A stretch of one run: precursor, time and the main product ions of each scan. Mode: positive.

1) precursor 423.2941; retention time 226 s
M/Z	norm. int. (%)
239.204	41
245.116	35
265.919	32
273.160	27
283.207	26
292.176	51
296.022	36
326.659	24
336.112	38
361.024	39
364.210	33
370.991	24
371.928	28
378.084	33
379.148	23
380.070	53
382.455	32
385.948	33
390.122	33
390.928	26
401.216	37
402.897	37
405.165	100
405.467	29
405.946	52
406.411	38
407.310	59
413.254	37

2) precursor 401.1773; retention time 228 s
M/Z	norm. int. (%)
129.108	30
133.060	36
145.062	21
175.115	19
177.110	20
189.099	25
195.107	16
221.197	21
232.869	35
234.960	18
251.045	38
269.022	17
290.054	18
295.039	26
310.157	17
312.898	33
316.022	23
338.947	19
342.961	16
357.148	64
358.959	36
378.369	21
381.205	31
381.942	40
383.019	100
384.066	53
384.974	21
393.943	31

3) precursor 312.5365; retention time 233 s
M/Z	norm. int. (%)
138.082	6
145.022	93
147.057	4
175.926	5
176.990	100
177.963	12
186.991	6
188.020	96
189.041	6
191.053	5
199.052	10
228.991	5
238.991	4
251.973	11
256.959	6
257.214	9
259.054	4
267.072	8
271.272	7
275.084	7
280.897	10
286.773	7
287.959	6
289.914	9
293.121	6
294.923	10
295.175	18
297.047	5

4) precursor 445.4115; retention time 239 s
M/Z	norm. int. (%)
133.035	100
145.101	38
170.869	25
171.108	21
176.910	26
188.920	27
207.182	17
215.094	42
239.153	29
251.011	33
295.179	24
311.070	17
317.051	19
339.103	52
357.068	27
383.156	20
387.111	53
391.216	19
401.185	68
401.311	20
404.839	18
425.195	23
426.089	18
427.133	58
428.037	47
428.407	17
429.187	31
443.899	50

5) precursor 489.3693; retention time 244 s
M/Z	norm. int. (%)
144.990	22
171.152	10
177.068	99
188.790	12
189.038	36
195.044	27
207.128	27
215.093	45
215.980	18
219.020	11
221.092	16
233.069	8
239.085	37
251.076	30
252.018	11
269.072	9
283.059	20
295.147	29
313.083	12
313.931	9
339.134	33
383.171	39
399.022	17
400.681	8
401.236	49
427.200	11
445.187	100
471.157	27

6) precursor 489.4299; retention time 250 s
M/Z	norm. int. (%)
145.053	17
171.054	14
177.067	61
189.057	30
195.058	23
216.014	14
239.077	41
251.058	29
265.055	22
269.069	17
283.103	17
295.151	36
327.078	30
383.073	36
401.190	74
401.972	19
413.991	19
416.086	16
426.034	17
430.086	27
444.199	17
445.212	100
455.972	15
466.749	22
469.809	16
470.199	14
472.133	30
482.147	23

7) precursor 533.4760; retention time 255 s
M/Z	norm. int. (%)
171.062	15
177.017	37
188.832	10
189.057	23
195.015	10
207.052	7
215.103	49
221.092	19
233.033	18
239.074	43
251.091	34
259.145	19
283.040	16
284.131	11
295.089	41
313.013	8
339.192	46
340.206	8
357.164	18
383.147	36
401.221	15
427.052	18
427.216	11
445.221	100
446.270	22
489.232	64
490.178	13
515.185	36

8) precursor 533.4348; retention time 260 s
M/Z	norm. int. (%)
175.010	25
176.989	91
189.040	38
207.073	14
215.045	37
216.178	19
239.052	47
251.149	22
259.001	18
283.110	58
295.158	46
327.193	25
336.031	20
339.102	72
353.221	15
383.137	60
401.230	28
427.119	25
445.199	100
471.233	20
489.143	72
489.287	26
490.268	27
511.428	18
513.741	18
514.030	20
515.195	59
516.075	23

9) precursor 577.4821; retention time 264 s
M/Z	norm. int. (%)
171.045	35
177.101	59
189.080	36
195.093	25
215.096	43
221.111	38
233.026	22
239.138	64
264.957	32
283.108	55
295.182	22
309.939	21
327.168	73
328.168	35
339.113	100
353.144	21
383.163	31
401.319	21
427.309	42
445.334	42
471.200	30
489.203	97
495.959	25
500.084	26
533.038	73
533.247	64
534.250	30
539.178	28

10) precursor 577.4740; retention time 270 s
M/Z	norm. int. (%)
177.116	44
215.053	86
223.084	29
251.061	42
259.054	33
283.098	34
313.087	33
327.119	30
357.155	25
383.199	39
414.286	34
415.081	34
459.742	30
461.244	31
489.206	83
517.125	40
520.928	27
524.114	38
529.979	25
532.976	51
533.247	57
552.956	32
558.084	100
558.888	36
559.122	35
560.037	52
560.273	27
561.039	52

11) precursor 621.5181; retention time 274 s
M/Z	norm. int. (%)
177.047	63
189.029	22
195.037	22
215.017	17
239.089	32
251.140	31
265.084	21
283.079	29
283.710	19
295.109	27
327.052	26
339.242	26
365.027	34
383.145	37
427.344	22
471.227	33
489.209	49
530.991	17
532.785	18
533.245	28
575.108	18
577.216	100
578.281	25
586.079	32
597.804	19
602.010	25
602.986	23
603.327	24

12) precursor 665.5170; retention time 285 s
M/Z	norm. int. (%)
239.199	17
283.038	15
295.166	22
371.181	12
410.337	15
489.368	12
496.253	38
503.046	18
523.897	14
551.293	17
552.208	49
552.432	12
571.334	14
595.054	14
608.327	100
609.288	17
620.071	17
621.451	45
628.382	15
633.835	14
634.121	31
634.930	14
640.834	15
645.025	18
645.495	13
646.012	47
647.141	41
654.826	22

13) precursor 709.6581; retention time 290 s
M/Z	norm. int. (%)
239.049	52
277.151	73
383.248	52
452.897	51
467.053	43
487.774	58
581.709	44
586.139	81
610.053	61
635.991	63
643.773	75
646.223	52
647.299	94
656.101	100
658.861	43
662.051	42
663.931	51
664.300	68
677.772	53
678.773	53
686.398	48
686.881	53
689.454	86
690.020	45
691.256	83
691.989	76
692.200	47
699.265	49

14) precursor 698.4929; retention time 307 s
M/Z	norm. int. (%)
678.943	3
679.841	100
680.842	23
681.792	81

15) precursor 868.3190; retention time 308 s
M/Z	norm. int. (%)
704.327	5
720.315	3
721.367	2
722.379	11
723.443	6
724.399	2
848.406	2
850.458	100
851.043	3
851.421	50
852.453	5
866.368	8
866.519	3

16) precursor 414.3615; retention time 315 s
M/Z	norm. int. (%)
142.077	14
145.175	23
171.101	16
197.072	17
200.147	12
242.210	13
274.083	24
337.116	13
343.204	27
343.365	20
344.307	16
350.171	14
353.044	16
355.105	15
356.019	26
374.273	14
378.175	14
379.099	22
394.652	20
395.115	47
395.911	21
396.233	100
397.217	36
397.971	20
398.211	21
399.237	27
400.174	22
412.312	22

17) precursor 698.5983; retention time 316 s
M/Z	norm. int. (%)
355.241	41
391.428	42
440.209	32
573.174	49
577.086	33
582.335	58
593.584	40
596.085	30
601.864	43
604.023	35
613.365	47
635.153	36
639.092	48
639.678	35
640.339	30
649.866	42
652.524	38
660.962	63
665.330	64
669.563	37
678.575	45
679.076	100
679.917	55
680.230	76
680.777	40
681.817	38
682.009	44
689.151	33

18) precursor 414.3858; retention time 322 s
M/Z	norm. int. (%)
233.037	24
256.147	25
266.956	26
271.126	47
300.084	14
300.984	17
310.079	22
325.056	16
336.923	14
339.010	16
339.960	28
344.180	21
353.013	30
354.038	39
368.299	25
369.102	36
380.857	14
381.085	22
384.177	18
387.064	83
390.828	15
395.033	71
396.158	100
397.075	61
398.236	67
406.032	21
407.017	15
412.178	23

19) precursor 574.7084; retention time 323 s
M/Z	norm. int. (%)
335.329	5
380.276	7
381.279	9
394.044	7
394.310	9
395.270	7
401.147	6
412.285	100
413.318	17
414.286	57
415.287	6
444.185	5
484.122	6
526.263	6
529.018	6
533.303	6
546.202	5
555.111	17
555.959	9
556.216	6
556.590	6
557.127	11
558.277	33
559.258	7
559.554	5
564.217	13
564.887	11
565.184	6

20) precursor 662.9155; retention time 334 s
M/Z	norm. int. (%)
341.007	60
341.984	9
343.006	100
344.022	14

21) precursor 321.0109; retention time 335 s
M/Z	norm. int. (%)
249.066	2
261.053	55
262.037	6
263.012	6
272.002	6
273.013	7
291.005	2
301.024	100
302.009	17
303.021	6
304.004	11

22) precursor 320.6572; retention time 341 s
M/Z	norm. int. (%)
261.030	100
262.035	13
263.024	4
272.029	7
273.023	5
277.000	2
301.008	74
302.000	14
303.012	5
303.987	9

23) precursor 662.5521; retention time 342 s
M/Z	norm. int. (%)
340.990	74
342.019	14
343.046	100
344.044	13
345.032	2
644.010	2

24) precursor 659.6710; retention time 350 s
M/Z	norm. int. (%)
337.979	2
338.990	100
339.991	31
341.018	14
341.995	4
343.010	29
344.083	4
639.952	2
641.087	2
642.031	3
643.007	2

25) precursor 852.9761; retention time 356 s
M/Z	norm. int. (%)
398.308	16
399.335	10
560.291	3
706.385	100
707.359	56
708.411	11

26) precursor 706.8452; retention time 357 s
M/Z	norm. int. (%)
380.323	3
398.283	42
399.325	16
560.350	100
561.367	33
562.337	9

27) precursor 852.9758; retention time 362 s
M/Z	norm. int. (%)
380.274	2
398.306	27
399.321	6
560.325	3
706.439	100
707.419	46
708.383	8

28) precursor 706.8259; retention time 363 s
M/Z	norm. int. (%)
366.312	5
380.309	4
398.344	43
399.340	10
560.354	100
561.329	39
562.328	7

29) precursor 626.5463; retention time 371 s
M/Z	norm. int. (%)
268.134	8
295.145	7
298.146	17
310.111	7
356.163	7
373.985	11
381.290	8
382.181	12
383.254	31
399.172	8
448.331	8
450.318	9
488.115	26
489.075	12
494.263	44
495.405	17
512.245	15
513.246	11
578.083	9
591.071	22
592.031	8
607.166	31
608.256	100
609.023	60
609.318	44
610.085	30
612.615	8
612.922	8

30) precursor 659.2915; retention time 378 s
M/Z	norm. int. (%)
197.100	7
307.043	7
322.955	26
340.986	100
373.237	10
408.116	9
423.993	9
437.116	7
478.114	9
572.648	10
577.615	7
581.849	11
600.144	15
606.523	26
612.395	8
614.992	8
616.981	10
624.045	14
626.455	12
632.408	7
640.049	43
640.319	10
640.936	17
641.077	10
641.305	25
641.960	13
642.202	20
649.164	9

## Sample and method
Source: Fungi
Instrument: amaZon X
Preparation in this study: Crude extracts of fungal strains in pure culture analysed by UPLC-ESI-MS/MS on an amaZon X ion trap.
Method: UPLC-ESI-MS/MS, amaZon X
Setting: root endosphere isolate
Material: crude extract of pure fungal culture
Title: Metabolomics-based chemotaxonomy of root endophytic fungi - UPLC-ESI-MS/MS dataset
